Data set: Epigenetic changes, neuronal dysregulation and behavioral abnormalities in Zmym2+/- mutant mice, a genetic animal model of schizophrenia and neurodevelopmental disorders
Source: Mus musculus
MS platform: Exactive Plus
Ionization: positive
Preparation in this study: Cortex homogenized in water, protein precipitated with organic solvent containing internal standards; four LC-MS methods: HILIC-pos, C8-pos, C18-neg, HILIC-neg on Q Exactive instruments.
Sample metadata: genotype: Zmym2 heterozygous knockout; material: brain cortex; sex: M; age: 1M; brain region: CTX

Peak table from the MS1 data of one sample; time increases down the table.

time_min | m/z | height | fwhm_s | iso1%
4.05 | 330.264 | 9.4e4 | 7 | -
4.05 | 384.139 | 7.6e4 | 3 | -
4.05 | 308.221 | 1.9e5 | 3 | 21
4.05 | 283.226 | 1.8e5 | 8 | 19
4.05 | 512.244 | 1.6e5 | 3 | 23
4.05 | 279.194 | 1.3e5 | 7 | 17
4.05 | 432.310 | 8.8e4 | 3 | 32
4.05 | 315.135 | 8.3e4 | 3 | -
4.06 | 340.248 | 1.3e5 | 3 | 25
4.06 | 239.201 | 1.2e5 | 18 | -
4.06 | 450.321 | 8.9e4 | 2 | -
4.06 | 305.219 | 1.3e5 | 5 | -
4.06 | 440.277 | 1.1e5 | 3 | 42
4.07 | 341.094 | 1.5e5 | 3 | 25
4.07 | 309.242 | 1.1e5 | 9 | 29
4.07 | 413.288 | 8.8e4 | 4 | -
4.08 | 313.143 | 2.5e5 | 3 | -
4.08 | 269.211 | 2.0e5 | 30 | 20
4.08 | 286.238 | 1.4e5 | 4 | -
4.08 | 674.504 | 1.0e5 | 4 | 43
4.08 | 335.125 | 7.4e4 | 2 | -
4.08 | 313.077 | 7.3e4 | 2 | -
4.08 | 332.119 | 2.6e5 | 3 | 20
4.08 | 298.081 | 1.8e5 | 3 | -
4.08 | 299.079 | 1.3e5 | 3 | -
4.08 | 242.284 | 1.1e5 | 3 | 21
4.09 | 346.135 | 4.4e5 | 3 | 24
4.09 | 224.063 | 2.8e5 | 3 | -
4.09 | 281.051 | 1.8e5 | 3 | -
4.09 | 315.093 | 1.4e5 | 3 | 23
4.09 | 353.049 | 8.1e4 | 2 | -
4.09 | 298.274 | 1.9e5 | 4 | 31
4.09 | 299.062 | 8.8e4 | 2 | -
4.10 | 288.253 | 3.7e5 | 3 | 17
4.10 | 253.180 | 1.7e5 | 6 | -
4.10 | 263.200 | 1.6e5 | 4 | 27
4.10 | 310.235 | 3.9e5 | 3 | 18
4.10 | 320.256 | 2.7e5 | 3 | 17
4.10 | 355.368 | 1.7e5 | 6 | -
4.11 | 228.268 | 2.2e5 | 3 | 19
4.11 | 339.373 | 1.1e5 | 5 | -
4.11 | 271.190 | 4.8e5 | 6 | 15
4.11 | 284.222 | 3.7e5 | 6 | -
4.12 | 306.204 | 8.9e4 | 6 | -
4.12 | 344.316 | 7.3e5 | 3 | 22
4.12 | 310.201 | 5.4e5 | 3 | 18
4.12 | 293.173 | 1.4e5 | 9 | 24
4.12 | 243.138 | 1.4e5 | 3 | 23
4.12 | 514.224 | 1.2e5 | 3 | 25
4.12 | 253.144 | 1.1e5 | 3 | -
4.12 | 317.114 | 9.6e4 | 3 | -
4.12 | 311.126 | 6.2e5 | 3 | 14
4.12 | 396.104 | 2.3e5 | 3 | -
4.12 | 481.082 | 9.5e4 | 3 | -
4.12 | 390.087 | 8.5e4 | 3 | -
4.12 | 358.295 | 8.5e4 | 7 | -
4.13 | 380.277 | 1.2e5 | 4 | 25
4.13 | 379.114 | 7.3e4 | 3 | -
4.14 | 298.347 | 3.3e5 | 3 | 21
4.14 | 315.195 | 2.2e5 | 3 | 16
4.14 | 241.264 | 1.4e5 | 3 | 21
4.14 | 374.327 | 1.1e5 | 3 | 22
4.14 | 244.227 | 2.0e5 | 3 | -
4.14 | 266.209 | 7.8e4 | 3 | -
4.15 | 369.261 | 1.6e5 | 3 | 25
4.15 | 249.185 | 4.4e5 | 9 | 21
4.15 | 351.251 | 1.5e5 | 3 | -
4.15 | 236.059 | 7.5e4 | 26 | -
4.16 | 269.247 | 6.5e5 | 3 | 18
4.16 | 318.300 | 2.4e5 | 3 | 22
4.16 | 251.200 | 1.7e5 | 4 | -
4.16 | 352.321 | 1.1e5 | 4 | 30
4.16 | 259.190 | 2.4e5 | 3 | -
4.16 | 354.261 | 7.4e4 | 2 | -
4.16 | 222.182 | 1.2e5 | 3 | -
4.17 | 226.216 | 2.3e5 | 3 | -
4.17 | 414.321 | 1.0e5 | 7 | -
4.17 | 508.384 | 3.9e5 | 3 | 27
4.17 | 525.411 | 2.0e5 | 3 | -
4.18 | 481.385 | 1.8e5 | 3 | 37
4.18 | 552.410 | 1.2e5 | 3 | 32
4.18 | 569.438 | 1.1e5 | 3 | 42
4.18 | 398.287 | 1.1e5 | 2 | -
4.18 | 524.573 | 9.3e4 | 28 | -
4.18 | 296.258 | 7.2e4 | 9 | -
4.19 | 271.227 | 3.4e5 | 4 | 19
4.19 | 360.347 | 2.0e5 | 3 | 24
4.19 | 225.221 | 1.8e5 | 3 | 14
4.19 | 235.205 | 1.1e5 | 6 | -
4.19 | 293.208 | 5.1e5 | 4 | 17
4.19 | 267.172 | 4.5e5 | 3 | 15
4.19 | 253.216 | 3.3e5 | 5 | 19
4.19 | 355.109 | 9.4e4 | 3 | -
4.20 | 284.295 | 1.2e5 | 4 | -
4.20 | 324.251 | 7.2e5 | 3 | 21
4.20 | 316.194 | 3.1e5 | 3 | 17
4.20 | 321.149 | 2.0e5 | 3 | 20
4.20 | 343.131 | 1.9e5 | 3 | 19
4.20 | 280.263 | 1.4e5 | 5 | -
4.20 | 329.316 | 1.4e5 | 3 | 25
4.20 | 428.109 | 8.9e4 | 3 | -
4.21 | 273.185 | 3.1e5 | 3 | 23
4.21 | 372.347 | 1.1e5 | 3 | 23
4.21 | 339.251 | 1.1e5 | 4 | -
4.22 | 361.222 | 2.1e5 | 3 | 19
4.22 | 383.204 | 1.9e5 | 3 | 23
4.23 | 317.157 | 9.5e4 | 5 | -
4.23 | 247.227 | 1.1e5 | 3 | -
4.23 | 360.274 | 8.5e4 | 4 | -
4.24 | 372.310 | 6.6e5 | 3 | 22
4.24 | 404.300 | 1.2e5 | 3 | -
4.24 | 298.274 | 1.0e5 | 8 | 21
4.24 | 268.198 | 9.8e4 | 7 | -
4.24 | 436.129 | 9.3e4 | 6 | -
4.24 | 448.327 | 7.7e4 | 3 | 40
4.24 | 329.169 | 1.9e5 | 7 | 20
4.24 | 366.285 | 1.2e5 | 3 | -
4.24 | 371.240 | 2.8e5 | 3 | -
4.25 | 267.195 | 5.7e5 | 7 | -
4.25 | 307.188 | 5.3e5 | 7 | 18
4.25 | 302.232 | 1.4e5 | 7 | -
4.26 | 318.300 | 1.2e5 | 3 | 19
4.26 | 414.147 | 1.0e5 | 6 | -
4.26 | 340.215 | 9.2e4 | 3 | -
4.26 | 298.237 | 7.2e4 | 9 | -
4.27 | 290.232 | 8.8e4 | 4 | -
4.28 | 295.188 | 1.6e5 | 3 | 14
4.28 | 257.211 | 6.6e5 | 3 | 17
4.28 | 275.221 | 3.9e5 | 3 | 16
4.28 | 510.286 | 3.8e5 | 3 | 29
4.28 | 316.285 | 1.5e5 | 4 | -
4.28 | 313.177 | 1.4e5 | 3 | -
4.28 | 358.331 | 9.0e4 | 6 | -
4.28 | 275.237 | 3.8e5 | 3 | 21
4.28 | 457.304 | 1.9e5 | 3 | 22
4.28 | 311.258 | 1.6e5 | 4 | 20
4.29 | 237.148 | 1.7e5 | 3 | 17
4.29 | 377.266 | 1.7e5 | 4 | 23
4.29 | 252.159 | 1.7e5 | 3 | 15
4.29 | 502.316 | 1.6e5 | 3 | 32
4.30 | 315.193 | 1.2e5 | 3 | -
4.30 | 485.289 | 1.1e5 | 3 | 34
4.30 | 439.320 | 9.9e4 | 4 | 31
4.30 | 315.156 | 2.2e5 | 3 | 19
4.30 | 535.354 | 1.1e5 | 3 | 31
4.31 | 255.279 | 5.3e5 | 3 | 19
4.31 | 293.174 | 4.0e5 | 3 | 22
4.31 | 367.245 | 2.1e5 | 3 | -
4.31 | 403.209 | 1.4e5 | 6 | 25
4.31 | 314.305 | 1.6e5 | 3 | -
4.32 | 247.227 | 3.4e5 | 3 | 17
4.32 | 416.337 | 9.7e4 | 3 | -
4.32 | 372.241 | 8.1e4 | 3 | -
4.32 | 355.214 | 7.4e4 | 3 | -
4.32 | 292.284 | 7.4e4 | 3 | -
4.32 | 291.253 | 3.3e5 | 3 | -
4.32 | 255.232 | 2.7e5 | 6 | 19
4.32 | 308.279 | 2.4e5 | 3 | 15
4.32 | 237.221 | 1.7e5 | 6 | -
4.32 | 279.279 | 1.4e5 | 3 | 24
4.32 | 275.258 | 1.0e5 | 3 | -
4.33 | 372.347 | 1.5e5 | 3 | -
4.33 | 451.148 | 7.9e4 | 41 | -
4.34 | 484.384 | 1.3e5 | 3 | 29
4.34 | 352.305 | 1.2e5 | 3 | -
4.34 | 572.436 | 9.9e4 | 4 | 41
4.34 | 440.358 | 1.5e5 | 3 | 23
4.34 | 396.331 | 1.4e5 | 3 | 33
4.34 | 312.253 | 1.4e5 | 4 | -
4.34 | 315.173 | 1.3e5 | 5 | 26
4.34 | 528.410 | 1.1e5 | 3 | 39
4.34 | 512.395 | 8.2e4 | 31 | 29
4.34 | 616.463 | 7.7e4 | 3 | -
4.35 | 354.336 | 2.6e5 | 8 | 31
4.35 | 427.303 | 1.4e5 | 4 | 27
4.35 | 258.242 | 9.5e4 | 5 | -
4.35 | 329.211 | 8.5e4 | 4 | -
4.35 | 335.279 | 8.1e4 | 4 | -
4.35 | 391.106 | 7.8e4 | 3 | -
4.36 | 443.204 | 9.7e4 | 3 | -
4.36 | 393.308 | 6.4e5 | 3 | 24
4.36 | 416.267 | 2.4e5 | 3 | 19
4.36 | 352.319 | 2.0e5 | 3 | 31
4.36 | 331.360 | 1.7e5 | 2 | -
4.36 | 268.263 | 1.2e5 | 3 | -
4.36 | 319.285 | 1.0e5 | 3 | -
4.36 | 234.950 | 9.3e4 | 85 | -
4.36 | 336.311 | 1.6e5 | 3 | 29
4.36 | 341.269 | 1.6e5 | 5 | -
4.36 | 312.326 | 7.2e4 | 3 | -
4.37 | 331.319 | 2.2e5 | 3 | -
4.37 | 267.232 | 1.4e5 | 4 | -
4.37 | 323.258 | 1.0e5 | 7 | -
4.37 | 239.236 | 9.3e4 | 9 | -
4.37 | 664.463 | 9.2e4 | 5 | -
4.37 | 301.216 | 8.5e4 | 3 | -
4.37 | 400.167 | 7.7e4 | 3 | -
4.37 | 355.284 | 4.8e5 | 7 | 22
4.37 | 299.258 | 3.0e5 | 4 | 18
4.37 | 309.204 | 2.4e5 | 3 | 23
